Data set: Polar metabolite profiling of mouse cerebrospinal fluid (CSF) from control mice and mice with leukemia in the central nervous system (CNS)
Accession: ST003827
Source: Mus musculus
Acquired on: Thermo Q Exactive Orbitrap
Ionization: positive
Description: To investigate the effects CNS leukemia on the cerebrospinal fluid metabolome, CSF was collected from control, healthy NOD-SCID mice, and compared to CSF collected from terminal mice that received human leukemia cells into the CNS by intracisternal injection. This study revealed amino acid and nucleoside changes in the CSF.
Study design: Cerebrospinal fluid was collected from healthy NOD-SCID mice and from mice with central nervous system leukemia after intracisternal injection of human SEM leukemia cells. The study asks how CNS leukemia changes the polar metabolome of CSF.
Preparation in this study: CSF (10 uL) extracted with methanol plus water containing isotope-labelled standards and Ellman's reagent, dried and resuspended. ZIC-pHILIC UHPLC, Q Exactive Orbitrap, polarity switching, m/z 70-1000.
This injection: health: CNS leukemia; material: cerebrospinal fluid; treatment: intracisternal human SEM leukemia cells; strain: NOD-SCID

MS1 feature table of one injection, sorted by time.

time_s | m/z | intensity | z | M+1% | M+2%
1034 | 718.800 | 1.7e6 | - | - | -
1034 | 758.818 | 1.7e6 | - | - | -
1034 | 358.917 | 1.6e6 | - | - | -
1034 | 128.915 | 1.6e6 | - | - | -
1034 | 157.083 | 1.4e6 | - | - | -
1034 | 106.971 | 1.4e6 | - | - | -
1034 | 169.980 | 1.3e6 | - | - | -
1034 | 128.993 | 1.3e6 | - | - | -
1034 | 842.799 | 1.3e6 | 1 | 22 | -
1034 | 751.772 | 1.3e6 | - | - | -
1034 | 643.836 | 1.2e6 | - | - | -
1034 | 234.907 | 1.2e6 | - | - | -
1034 | 593.830 | 1.1e6 | - | - | -
1034 | 128.961 | 1.0e6 | - | - | -
1034 | 274.897 | 9.5e5 | - | - | -
1034 | 633.848 | 9.4e5 | 1 | 63 | -
1034 | 674.836 | 8.6e5 | - | - | -
1034 | 601.845 | 8.3e5 | - | - | -
1034 | 781.301 | 7.2e5 | 2 | 70 | -
1034 | 865.784 | 6.4e5 | - | - | -
1034 | 784.743 | 5.8e5 | - | - | -
1034 | 718.831 | 5.4e5 | - | - | -
1034 | 843.301 | 5.3e5 | 2 | 54 | -
1034 | 979.764 | 4.9e5 | - | - | -
1034 | 814.275 | 4.8e5 | 2 | 80 | -
1034 | 686.328 | 4.3e5 | - | - | -
1034 | 759.319 | 4.0e5 | - | - | -
1034 | 699.291 | 3.9e5 | - | - | -
1034 | 666.820 | 3.7e5 | - | - | -
1034 | 70.315 | 3.2e5 | - | - | -
1034 | 559.855 | 3.2e5 | - | - | -
1034 | 70.314 | 3.1e5 | - | - | -
1034 | 70.753 | 3.0e5 | - | - | -
1034 | 731.752 | 3.0e5 | - | - | -
1034 | 234.823 | 3.0e5 | - | - | -
1034 | 635.320 | 2.9e5 | - | - | -
1034 | 209.941 | 2.7e5 | - | - | -
1034 | 274.790 | 2.5e5 | - | - | -
1034 | 100.751 | 2.1e5 | - | - | -
1036 | 128.960 | 2.5e6 | - | - | -
1036 | 236.921 | 2.4e6 | - | - | -
1036 | 685.827 | 1.8e6 | - | - | -
1036 | 553.812 | 1.8e6 | - | - | -
1036 | 292.875 | 1.2e6 | - | - | -
1036 | 959.754 | 1.1e6 | - | - | -
1036 | 302.904 | 9.6e5 | - | - | -
1036 | 320.903 | 9.5e5 | - | - | -
1036 | 699.794 | 8.8e5 | - | - | -
1036 | 834.283 | 8.4e5 | 2 | 58 | -
1036 | 549.867 | 8.4e5 | - | - | -
1036 | 770.310 | 8.2e5 | 2 | 64 | -
1036 | 812.302 | 7.9e5 | - | - | -
1036 | 837.726 | 7.7e5 | - | - | -
1036 | 532.832 | 6.1e5 | - | - | -
1036 | 856.264 | 6.0e5 | - | - | -
1036 | 128.937 | 5.9e5 | - | - | -
1036 | 234.933 | 5.8e5 | - | - | -
1036 | 128.967 | 5.4e5 | - | - | -
1036 | 438.831 | 5.0e5 | - | - | -
1036 | 128.941 | 4.5e5 | - | - | -
1036 | 655.329 | 3.8e5 | - | - | -
1036 | 448.861 | 3.7e5 | - | - | -
1036 | 234.820 | 3.6e5 | - | - | -
1036 | 72.757 | 3.2e5 | - | - | -
1036 | 73.196 | 2.9e5 | - | - | -
1036 | 251.943 | 2.7e5 | - | - | -
1036 | 951.739 | 2.4e5 | - | - | -
1036 | 292.920 | 2.1e5 | - | - | -
1037 | 889.744 | 1.0e6 | - | - | -
1037 | 907.775 | 8.6e5 | - | - | -
1037 | 550.836 | 8.3e5 | - | - | -
1037 | 128.963 | 6.8e5 | - | - | -
1037 | 625.800 | 6.3e5 | - | - | -
1037 | 845.274 | 6.2e5 | 2 | 95 | -
1037 | 919.737 | 6.0e5 | - | - | -
1037 | 572.803 | 4.8e5 | - | - | -
1037 | 128.935 | 4.7e5 | - | - | -
1037 | 719.301 | 4.5e5 | - | - | -
1037 | 728.820 | 4.4e5 | - | - | -
1037 | 949.265 | 4.2e5 | - | - | -
1037 | 970.744 | 3.8e5 | - | - | -
1037 | 357.907 | 3.8e5 | - | - | -
1037 | 741.283 | 3.6e5 | - | - | -
1037 | 84.963 | 3.5e5 | - | - | -
1037 | 73.195 | 3.0e5 | - | - | -
1037 | 817.718 | 2.6e5 | - | - | -
1037 | 80.085 | 2.1e5 | - | - | -
1039 | 665.818 | 1.9e6 | - | - | -
1039 | 634.817 | 1.5e6 | - | - | -
1039 | 771.782 | 1.5e6 | - | - | -
1039 | 848.718 | 1.5e6 | - | - | -
1039 | 687.799 | 1.5e6 | - | - | -
1039 | 623.826 | 1.5e6 | - | - | -
1039 | 897.755 | 1.4e6 | - | - | -
1039 | 948.763 | 1.4e6 | - | - | -
1039 | 910.720 | 1.3e6 | - | - | -
1039 | 824.763 | 1.1e6 | - | - | -
1039 | 667.791 | 1.1e6 | - | - | -
1039 | 835.755 | 9.7e5 | - | - | -
1039 | 583.808 | 8.9e5 | - | - | -
1039 | 426.867 | 7.8e5 | - | - | -
1039 | 854.292 | 7.5e5 | 2 | 54 | -
1039 | 170.950 | 7.2e5 | - | - | -
1039 | 908.744 | 7.1e5 | - | - | -
1039 | 656.831 | 7.0e5 | - | - | -
1039 | 499.826 | 6.7e5 | - | - | -
1039 | 896.284 | 6.6e5 | 2 | 64 | -
1039 | 739.310 | 6.4e5 | - | - | -
1039 | 750.301 | 6.0e5 | - | - | -
1039 | 868.728 | 5.7e5 | - | - | -
1039 | 695.848 | 4.6e5 | - | - | -
1039 | 236.932 | 4.6e5 | - | - | -
1039 | 413.264 | 4.5e5 | - | - | -
1039 | 784.777 | 4.3e5 | - | - | -
1039 | 162.997 | 3.8e5 | - | - | -
1039 | 235.013 | 3.7e5 | - | - | -
1039 | 514.832 | 3.7e5 | - | - | -
1039 | 75.200 | 3.2e5 | - | - | -
1039 | 275.030 | 3.2e5 | - | - | -
1039 | 644.338 | 3.0e5 | - | - | -
1039 | 79.647 | 2.9e5 | - | - | -
1039 | 77.641 | 2.8e5 | - | - | -
1039 | 613.337 | 2.7e5 | - | - | -
1039 | 886.798 | 2.7e5 | - | - | -
1040 | 932.701 | 2.0e6 | - | - | -
1040 | 319.902 | 1.7e6 | - | - | -
1040 | 656.800 | 1.5e6 | - | - | -
1040 | 855.763 | 1.4e6 | - | - | -
1040 | 815.746 | 1.4e6 | - | - | -
1040 | 526.830 | 1.4e6 | - | - | -
1040 | 950.736 | 1.3e6 | - | - | -
1040 | 645.809 | 1.1e6 | - | - | -
1040 | 862.809 | 9.2e5 | - | - | -
1040 | 823.292 | 8.5e5 | 2 | 111 | -
1040 | 846.745 | 7.6e5 | - | - | -
1040 | 795.736 | 6.8e5 | - | - | -
1040 | 342.896 | 6.6e5 | - | - | -
1040 | 466.840 | 6.4e5 | - | - | -
1040 | 594.831 | 6.4e5 | - | - | -
1040 | 297.920 | 5.9e5 | - | - | -
1040 | 765.739 | 5.3e5 | - | - | -
1040 | 168.938 | 5.1e5 | - | - | -
1040 | 899.727 | 4.9e5 | - | - | -
1040 | 708.311 | 4.9e5 | 2 | 81 | -
1040 | 550.868 | 4.8e5 | - | - | -
1040 | 611.866 | 4.5e5 | - | - | -
1040 | 213.146 | 4.1e5 | - | - | -
1040 | 941.716 | 4.0e5 | - | - | -
1040 | 929.255 | 4.0e5 | 2 | 139 | -
1040 | 77.642 | 3.7e5 | - | - | -
1040 | 79.646 | 3.2e5 | - | - | -
1040 | 722.776 | 3.0e5 | - | - | -
1040 | 75.199 | 2.9e5 | - | - | -
1040 | 91.421 | 2.9e5 | - | - | -
1040 | 84.531 | 1.8e5 | - | - | -
1042 | 895.782 | 2.4e6 | - | - | -
1042 | 937.774 | 1.8e6 | - | - | -
1042 | 866.759 | 1.7e6 | - | - | -
1042 | 729.791 | 1.6e6 | - | - | -
1042 | 398.884 | 1.4e6 | - | - | -
1042 | 234.905 | 1.4e6 | - | - | -
1042 | 274.894 | 1.2e6 | - | - | -
1042 | 487.866 | 1.1e6 | - | - | -
1042 | 603.818 | 1.0e6 | - | - | -
1042 | 113.071 | 8.9e5 | - | - | -
1042 | 625.785 | 8.4e5 | - | - | -
1042 | 554.812 | 8.3e5 | - | - | -
1042 | 877.745 | 7.8e5 | - | - | -
1042 | 888.740 | 7.8e5 | - | - | -
1042 | 728.318 | 7.7e5 | - | - | -
1042 | 711.754 | 6.8e5 | - | - | -
1042 | 678.768 | 6.5e5 | - | - | -
1042 | 248.930 | 6.2e5 | - | - | -
1042 | 907.274 | 6.2e5 | - | - | -
1042 | 822.741 | 4.5e5 | - | - | -
1042 | 898.256 | 4.3e5 | - | - | -
1042 | 761.293 | 4.2e5 | - | - | -
1042 | 446.812 | 3.9e5 | - | - | -
1042 | 753.745 | 3.3e5 | - | - | -
1042 | 376.858 | 2.6e5 | - | - | -
1042 | 128.972 | 2.5e5 | - | - | -
1042 | 127.969 | 2.2e5 | - | - | -
1044 | 875.773 | 2.2e6 | - | - | -
1044 | 696.818 | 2.1e6 | - | - | -
1044 | 802.782 | 2.0e6 | - | - | -
1044 | 870.700 | 1.3e6 | - | - | -
1044 | 612.835 | 1.3e6 | - | - | -
1044 | 990.755 | 1.0e6 | - | - | -
1044 | 885.793 | 9.0e5 | - | - | -
1044 | 519.837 | 8.7e5 | - | - | -
1044 | 762.762 | 8.6e5 | - | - | -
1044 | 865.283 | 8.3e5 | - | - | -
1044 | 561.826 | 8.2e5 | - | - | -
1044 | 939.746 | 8.1e5 | - | - | -
1044 | 340.859 | 6.6e5 | - | - | -
1044 | 207.073 | 6.3e5 | - | - | -
1044 | 792.292 | 5.3e5 | 2 | 62 | -
1044 | 677.310 | 4.7e5 | - | - | -
1044 | 462.924 | 3.9e5 | - | - | -
1044 | 930.725 | 3.6e5 | - | - | -
1044 | 825.264 | 3.1e5 | - | - | -
1044 | 70.754 | 3.1e5 | - | - | -
1044 | 859.707 | 2.8e5 | - | - | -
1044 | 91.697 | 2.7e5 | - | - | -
1044 | 86.974 | 2.6e5 | - | - | -
1044 | 88.977 | 2.6e5 | - | - | -
1044 | 86.973 | 2.2e5 | - | - | -
1044 | 100.752 | 2.0e5 | - | - | -
1044 | 80.084 | 1.9e5 | - | - | -
1045 | 749.800 | 2.5e6 | 1 | 20 | -
1045 | 968.773 | 2.1e6 | - | - | -
1045 | 778.827 | 2.1e6 | - | - | -
1045 | 707.809 | 2.1e6 | - | - | -
1045 | 342.885 | 1.9e6 | - | - | -
1045 | 954.682 | 1.9e6 | - | - | -
1045 | 917.764 | 1.9e6 | - | - | -
1045 | 886.762 | 1.6e6 | 1 | 23 | -
1045 | 581.836 | 1.1e6 | - | - | -
1045 | 793.763 | 9.2e5 | - | - | -
1045 | 926.783 | 8.3e5 | - | - | -
1045 | 531.831 | 8.3e5 | - | - | -
1045 | 876.273 | 8.0e5 | - | - | -
1045 | 946.791 | 7.2e5 | - | - | -
1045 | 317.915 | 6.7e5 | - | - | -
1045 | 803.283 | 6.2e5 | - | - | -
1045 | 616.813 | 6.2e5 | - | - | -
1045 | 381.903 | 5.9e5 | - | - | -
1045 | 689.772 | 5.7e5 | - | - | -
1045 | 866.722 | 5.6e5 | - | - | -
1045 | 812.802 | 5.2e5 | - | - | -
1045 | 666.321 | 4.7e5 | - | - | -
1045 | 466.886 | 4.7e5 | - | - | -
1045 | 700.795 | 4.7e5 | - | - | -
1045 | 844.723 | 4.0e5 | - | - | -
1045 | 497.855 | 2.9e5 | - | - | -
1045 | 77.643 | 2.9e5 | - | - | -
1045 | 463.871 | 2.8e5 | - | - | -
1045 | 82.089 | 2.7e5 | - | - | -
1045 | 88.978 | 2.6e5 | - | - | -
1045 | 98.309 | 2.2e5 | - | - | -
1047 | 128.943 | 8.7e5 | - | - | -
1047 | 128.964 | 7.6e5 | - | - | -
1047 | 938.274 | 4.4e5 | - | - | -
1047 | 663.845 | 3.0e5 | - | - | -
1047 | 82.088 | 2.6e5 | - | - | -
1048 | 209.972 | 7.1e5 | - | - | -
1048 | 221.110 | 4.7e5 | - | - | -
1048 | 168.953 | 4.3e5 | - | - | -
1048 | 827.739 | 4.1e5 | - | - | -
1048 | 128.970 | 4.0e5 | - | - | -
1050 | 382.877 | 1.4e6 | - | - | -
1050 | 465.885 | 9.1e5 | - | - | -
1050 | 408.868 | 7.6e5 | - | - | -
1050 | 976.664 | 4.6e5 | - | - | -
1050 | 788.786 | 4.3e5 | - | - | -
1050 | 852.759 | 3.9e5 | - | - | -
1050 | 695.786 | 3.2e5 | - | - | -
1050 | 955.684 | 2.7e5 | - | - | -
1050 | 77.643 | 2.5e5 | - | - | -
1050 | 169.004 | 2.2e5 | - | - | -
1051 | 113.071 | 1.2e6 | - | - | -
1051 | 830.777 | 5.3e5 | - | - | -
1051 | 142.966 | 3.9e5 | - | - | -
1051 | 620.821 | 2.9e5 | - | - | -
1051 | 697.319 | 2.2e5 | - | - | -
1051 | 569.813 | 2.1e5 | - | - | -
1053 | 144.065 | 3.6e5 | - | - | -
1053 | 684.794 | 3.2e5 | - | - | -
1053 | 423.879 | 3.2e5 | - | - | -
1053 | 194.115 | 2.7e5 | - | - | -
1053 | 737.777 | 2.6e5 | - | - | -
1055 | 754.783 | 6.5e5 | - | - | -
1055 | 872.769 | 6.3e5 | - | - | -
1055 | 861.777 | 4.5e5 | - | - | -
1055 | 374.865 | 4.1e5 | - | - | -
1055 | 768.776 | 4.1e5 | - | - | -
1055 | 726.787 | 4.1e5 | - | - | -
1055 | 128.968 | 3.4e5 | - | - | -
1055 | 925.750 | 3.2e5 | - | - | -
1055 | 168.951 | 2.9e5 | - | - | -
1055 | 613.777 | 2.9e5 | - | - | -
1055 | 358.879 | 2.8e5 | - | - | -
1055 | 766.805 | 2.2e5 | - | - | -
1055 | 675.777 | 2.1e5 | - | - | -
1056 | 630.782 | 1.4e6 | - | - | -
1056 | 524.819 | 1.4e6 | - | - | -
1056 | 546.801 | 1.3e6 | - | - | -
1056 | 608.775 | 1.3e6 | - | - | -
1056 | 652.764 | 1.0e6 | - | - | -
1056 | 838.764 | 6.9e5 | - | - | -
1056 | 799.777 | 5.8e5 | - | - | -
1056 | 820.728 | 5.5e5 | - | - | -
1056 | 746.796 | 5.2e5 | - | - | -
1056 | 777.795 | 5.0e5 | - | - | -
1056 | 622.795 | 5.0e5 | - | - | -
1056 | 883.760 | 5.0e5 | - | - | -
1056 | 776.763 | 4.7e5 | - | - | -
1056 | 715.796 | 4.7e5 | - | - | -
1056 | 128.967 | 4.1e5 | - | - | -
1056 | 673.804 | 3.7e5 | - | - | -
1056 | 758.726 | 3.6e5 | - | - | -
1056 | 808.795 | 3.6e5 | - | - | -
1056 | 863.750 | 3.5e5 | - | - | -
1056 | 944.728 | 3.4e5 | - | - | -
1056 | 821.759 | 3.4e5 | - | - | -
1056 | 735.805 | 3.1e5 | - | - | -
1056 | 757.786 | 3.0e5 | - | - | -
1056 | 860.745 | 2.9e5 | - | - | -
1056 | 779.768 | 2.7e5 | - | - | -
1056 | 790.759 | 2.4e5 | - | - | -
1056 | 717.767 | 2.4e5 | - | - | -
1056 | 770.753 | 1.8e5 | - | - | -
1058 | 440.837 | 2.2e6 | - | - | -
1058 | 502.837 | 1.6e6 | - | - | -
1058 | 330.875 | 1.2e6 | - | - | -
1058 | 674.745 | 1.2e6 | - | - | -
1058 | 648.819 | 1.2e6 | - | - | -
1058 | 608.801 | 1.1e6 | - | - | -
1058 | 564.837 | 1.1e6 | - | - | -
1058 | 732.801 | 1.1e6 | - | - | -
1058 | 436.839 | 1.0e6 | - | - | -
1058 | 292.881 | 9.7e5 | - | - | -
1058 | 714.764 | 9.6e5 | - | - | -
1058 | 780.709 | 7.3e5 | - | - | -
1058 | 798.746 | 6.8e5 | - | - | -
1058 | 736.746 | 6.5e5 | - | - | -
1058 | 710.819 | 4.8e5 | - | - | -
1058 | 819.786 | 4.6e5 | - | - | -
1058 | 841.769 | 4.4e5 | - | - | -
1058 | 714.737 | 4.3e5 | - | - | -
1058 | 704.805 | 3.7e5 | - | - | -
1058 | 914.760 | 3.7e5 | - | - | -
1058 | 842.709 | 3.4e5 | - | - | -
1058 | 693.813 | 3.3e5 | - | - | -
1058 | 631.813 | 3.0e5 | - | - | -
1058 | 810.769 | 2.7e5 | - | - | -
1058 | 335.876 | 2.5e5 | - | - | -
1058 | 252.895 | 2.4e5 | - | - | -
1058 | 662.813 | 2.3e5 | - | - | -
1058 | 664.789 | 2.2e5 | - | - | -
1058 | 570.782 | 2.1e5 | - | - | -
1058 | 668.738 | 1.6e5 | - | - | -
1059 | 480.855 | 1.6e6 | - | - | -
1059 | 586.819 | 1.5e6 | - | - | -
1059 | 670.801 | 1.3e6 | - | - | -
1059 | 542.856 | 1.1e6 | - | - | -
1059 | 692.782 | 1.0e6 | - | - | -
1059 | 145.930 | 6.5e5 | - | - | -
1059 | 816.783 | 6.4e5 | - | - | -
1059 | 900.764 | 5.8e5 | - | - | -
1059 | 186.918 | 5.7e5 | - | - | -
1059 | 922.747 | 5.1e5 | - | - | -
1059 | 626.836 | 4.5e5 | - | - | -
1059 | 146.931 | 3.7e5 | - | - | -
1059 | 794.800 | 2.8e5 | - | - | -
1059 | 154.097 | 2.1e5 | - | - | -
1059 | 370.868 | 1.8e5 | - | - | -
1059 | 147.998 | 1.5e5 | - | - | -
1061 | 312.891 | 1.2e6 | - | - | -
1061 | 396.873 | 1.1e6 | - | - | -
1061 | 412.821 | 7.3e5 | - | - | -
1061 | 134.081 | 4.5e5 | - | - | -
1061 | 336.870 | 3.2e5 | - | - | -
1061 | 442.836 | 1.7e5 | - | - | -
1063 | 268.901 | 1.2e6 | - | - | -
1063 | 228.909 | 6.7e5 | - | - | -
1063 | 291.886 | 4.1e5 | - | - | -
1063 | 357.858 | 3.4e5 | - | - | -
1063 | 690.719 | 2.6e5 | - | - | -
1063 | 398.871 | 2.5e5 | - | - | -
1063 | 602.791 | 2.4e5 | - | - | -
1063 | 624.749 | 2.3e5 | - | - | -
1063 | 646.756 | 1.5e5 | - | - | -
1064 | 226.936 | 3.2e5 | - | - | -
1064 | 374.827 | 2.0e5 | - | - | -
1066 | 358.852 | 5.9e5 | - | - | -
1066 | 144.065 | 5.6e5 | - | - | -
1066 | 478.793 | 5.2e5 | - | - | -
1066 | 144.921 | 3.2e5 | - | - | -
1066 | 81.045 | 3.0e5 | - | - | -
1066 | 268.863 | 2.7e5 | - | - | -
1066 | 584.756 | 2.6e5 | - | - | -
1066 | 456.811 | 2.4e5 | - | - | -
1066 | 624.774 | 2.4e5 | - | - | -
1066 | 558.828 | 2.4e5 | - | - | -
1066 | 496.829 | 2.2e5 | - | - | -
1066 | 518.811 | 1.7e5 | - | - | -
1066 | 328.865 | 1.5e5 | - | - | -
1066 | 112.095 | 1.5e5 | - | - | -
1066 | 358.879 | 1.3e5 | - | - | -
1067 | 224.912 | 1.4e6 | - | - | -
1067 | 372.828 | 8.4e5 | - | - | -
1067 | 128.915 | 4.3e5 | - | - | -
1067 | 350.847 | 4.0e5 | - | - | -
1067 | 434.829 | 3.5e5 | - | - | -
1067 | 228.006 | 3.1e5 | - | - | -
1067 | 292.907 | 2.9e5 | - | - | -
1067 | 580.810 | 2.8e5 | - | - | -
1067 | 308.855 | 2.5e5 | - | - | -
1067 | 80.954 | 2.5e5 | - | - | -
